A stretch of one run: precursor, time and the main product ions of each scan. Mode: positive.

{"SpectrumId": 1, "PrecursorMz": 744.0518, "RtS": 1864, "masses": [108.086,113.060,115.076,117.091,133.086,149.023,157.122,175.133,227.200,255.232], "heights": [0.15,0.24,0.87,1.00,0.14,0.17,0.27,0.37,0.26,0.43]}

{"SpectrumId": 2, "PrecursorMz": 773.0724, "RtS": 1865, "masses": [108.086,113.060,115.076,117.091,133.086,157.122,171.138,175.133,233.174,255.232], "heights": [0.09,0.13,0.60,0.87,0.15,0.25,0.34,0.44,0.15,1.00]}

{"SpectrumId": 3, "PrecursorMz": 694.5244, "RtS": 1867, "masses": [111.044,113.060,115.076,117.091,129.055,133.086,149.023,157.086,167.034,676.572], "heights": [0.18,0.17,0.14,0.23,0.13,0.13,1.00,0.51,0.15,0.14]}

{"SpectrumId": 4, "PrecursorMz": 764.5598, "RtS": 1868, "masses": [108.086,113.060,115.076,116.079,117.091,118.095,133.086,157.122,175.133,233.174], "heights": [0.15,0.16,0.87,0.06,1.00,0.07,0.11,0.24,0.33,0.07]}

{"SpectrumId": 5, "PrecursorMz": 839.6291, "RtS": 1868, "masses": [117.091,133.086,149.023,173.060,175.133,184.073,227.200,299.062,307.263,553.256], "heights": [0.34,1.00,0.37,0.47,0.25,0.27,0.41,0.32,0.26,0.29]}

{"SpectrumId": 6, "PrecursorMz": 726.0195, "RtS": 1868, "masses": [105.034,113.060,115.076,117.091,133.086,149.023,171.138,175.133,227.200,255.232], "heights": [0.32,1.00,0.62,0.89,0.68,0.30,0.92,0.38,0.27,0.60]}

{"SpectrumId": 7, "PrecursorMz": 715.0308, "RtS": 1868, "masses": [103.076,113.060,115.076,117.091,133.086,149.023,175.133,227.200,255.232,256.235], "heights": [0.11,0.17,0.30,0.41,0.15,0.83,0.15,1.00,0.56,0.12]}

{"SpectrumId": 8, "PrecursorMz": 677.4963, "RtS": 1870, "masses": [99.081,113.060,115.076,117.091,133.086,149.023,157.122,175.133,227.200,373.183], "heights": [0.36,0.66,0.75,1.00,0.61,0.32,0.23,0.29,0.38,0.46]}

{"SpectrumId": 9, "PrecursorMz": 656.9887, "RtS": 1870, "masses": [103.076,113.060,115.076,117.091,133.086,149.023,227.200,228.204,255.232,256.235], "heights": [0.18,0.23,0.25,0.31,0.22,0.16,0.80,0.11,1.00,0.17]}

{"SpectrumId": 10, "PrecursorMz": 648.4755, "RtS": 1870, "masses": [99.081,105.034,113.060,115.076,117.091,133.086,149.023,175.133,456.441,632.545], "heights": [0.44,0.34,0.83,0.81,1.00,0.80,0.44,0.31,0.38,0.57]}

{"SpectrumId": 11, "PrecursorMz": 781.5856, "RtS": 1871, "masses": [108.086,113.060,115.076,117.091,133.086,157.122,175.133,233.174,632.546,764.619], "heights": [0.11,0.14,0.66,1.00,0.09,0.31,0.57,0.19,0.14,0.21]}

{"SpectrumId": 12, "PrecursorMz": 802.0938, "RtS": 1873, "masses": [113.060,115.076,117.091,133.086,149.023,171.138,199.169,227.201,255.232,413.266], "heights": [0.76,0.42,0.48,0.40,0.71,0.62,0.64,0.44,1.00,0.46]}

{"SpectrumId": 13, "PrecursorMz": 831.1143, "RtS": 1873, "masses": [115.076,117.091,133.086,149.023,173.060,175.133,227.201,255.232,299.062,307.263], "heights": [0.46,0.44,0.75,0.38,0.29,0.28,0.44,1.00,0.21,0.18]}

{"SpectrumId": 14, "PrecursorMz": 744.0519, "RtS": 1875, "masses": [113.060,115.076,117.091,133.086,149.023,157.122,175.133,227.200,255.232,256.236], "heights": [0.37,0.78,1.00,0.27,0.27,0.23,0.35,0.31,0.68,0.13]}

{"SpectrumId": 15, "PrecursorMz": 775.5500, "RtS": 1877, "masses": [113.060,115.076,117.091,133.086,157.122,171.138,175.133,255.232,256.235,447.293], "heights": [0.10,0.20,0.23,0.11,0.07,0.08,0.13,1.00,0.22,0.05]}

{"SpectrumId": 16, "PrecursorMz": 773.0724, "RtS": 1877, "masses": [113.060,115.076,117.091,133.086,157.122,171.138,175.133,233.175,255.232,256.235], "heights": [0.09,0.53,0.66,0.11,0.19,0.44,0.34,0.11,1.00,0.09]}

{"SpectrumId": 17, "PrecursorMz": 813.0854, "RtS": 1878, "masses": [113.060,115.076,117.091,133.086,149.023,157.122,173.060,175.133,227.201,563.377], "heights": [0.99,0.52,0.67,0.54,1.00,0.24,0.22,0.41,0.32,0.19]}

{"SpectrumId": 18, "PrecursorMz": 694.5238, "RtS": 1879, "masses": [111.044,113.060,115.076,117.091,129.055,133.086,149.023,157.086,167.034,175.097], "heights": [0.19,0.12,0.11,0.16,0.13,0.10,1.00,0.60,0.16,0.14]}

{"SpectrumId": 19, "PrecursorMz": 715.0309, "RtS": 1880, "masses": [103.076,113.060,115.076,117.091,133.086,149.023,175.133,227.200,255.231,256.235], "heights": [0.14,0.21,0.30,0.44,0.17,0.98,0.14,1.00,0.81,0.16]}

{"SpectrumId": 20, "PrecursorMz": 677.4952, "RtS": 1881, "masses": [97.065,99.081,105.034,113.060,115.076,117.091,133.086,149.023,175.133,373.182], "heights": [0.24,0.39,0.25,0.72,0.77,1.00,0.62,0.26,0.27,0.43]}

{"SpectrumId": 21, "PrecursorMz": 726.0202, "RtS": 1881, "masses": [105.034,113.060,115.076,117.091,133.086,149.023,171.138,175.133,227.200,255.232], "heights": [0.24,0.69,0.42,0.57,0.43,0.23,1.00,0.23,0.16,0.50]}

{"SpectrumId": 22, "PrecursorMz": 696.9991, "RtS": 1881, "masses": [101.060,111.044,113.060,117.091,125.000,133.086,149.023,157.086,227.200,309.203], "heights": [0.17,0.23,0.27,0.22,0.15,0.20,1.00,0.57,0.27,0.15]}

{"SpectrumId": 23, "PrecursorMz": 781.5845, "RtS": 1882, "masses": [108.086,113.060,115.076,117.091,133.086,157.122,175.133,227.200,233.174,764.622], "heights": [0.16,0.15,0.73,1.00,0.12,0.31,0.64,0.11,0.22,0.18]}

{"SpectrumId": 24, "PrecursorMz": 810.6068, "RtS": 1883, "masses": [113.060,115.076,117.091,133.086,149.023,149.060,157.122,175.133,227.200,233.174], "heights": [0.61,0.67,1.00,0.36,0.30,0.12,0.31,0.56,0.12,0.16]}

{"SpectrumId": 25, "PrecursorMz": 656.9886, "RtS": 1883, "masses": [103.076,113.060,115.076,117.091,133.086,149.023,227.200,228.204,255.232,256.235], "heights": [0.18,0.26,0.23,0.35,0.23,0.14,0.83,0.12,1.00,0.20]}

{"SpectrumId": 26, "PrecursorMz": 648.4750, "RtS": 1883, "masses": [99.081,113.060,115.076,117.091,133.086,149.023,175.133,307.263,456.441,632.546], "heights": [0.45,0.63,0.78,1.00,0.65,0.33,0.31,0.25,0.40,0.66]}

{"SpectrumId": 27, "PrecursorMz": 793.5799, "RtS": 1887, "masses": [113.060,115.076,117.091,118.095,133.086,149.023,157.122,175.133,227.201,233.175], "heights": [0.27,0.83,1.00,0.07,0.22,0.07,0.32,0.41,0.07,0.12]}

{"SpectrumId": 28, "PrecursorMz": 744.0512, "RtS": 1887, "masses": [105.034,113.060,115.076,117.091,133.086,149.023,157.122,175.133,227.201,255.232], "heights": [0.14,0.62,0.79,1.00,0.35,0.32,0.25,0.38,0.44,0.89]}

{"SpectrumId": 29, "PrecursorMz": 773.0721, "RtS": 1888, "masses": [113.060,115.076,117.091,133.086,157.122,171.138,175.133,233.174,255.232,256.235], "heights": [0.08,0.39,0.46,0.09,0.14,0.07,0.23,0.08,1.00,0.09]}

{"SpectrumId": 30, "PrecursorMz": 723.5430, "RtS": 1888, "masses": [105.034,113.060,115.076,117.091,133.086,149.023,157.122,175.133,307.263,340.321], "heights": [0.26,0.74,0.69,1.00,0.59,0.34,0.27,0.43,0.19,0.17]}

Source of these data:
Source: Theonella swinhoei
Mass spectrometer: Q Exactive
Strain: yellow chemotype
Dataset: Theonella swinhoei (yellow chemotype) and Entotheonella enriched cell fractions
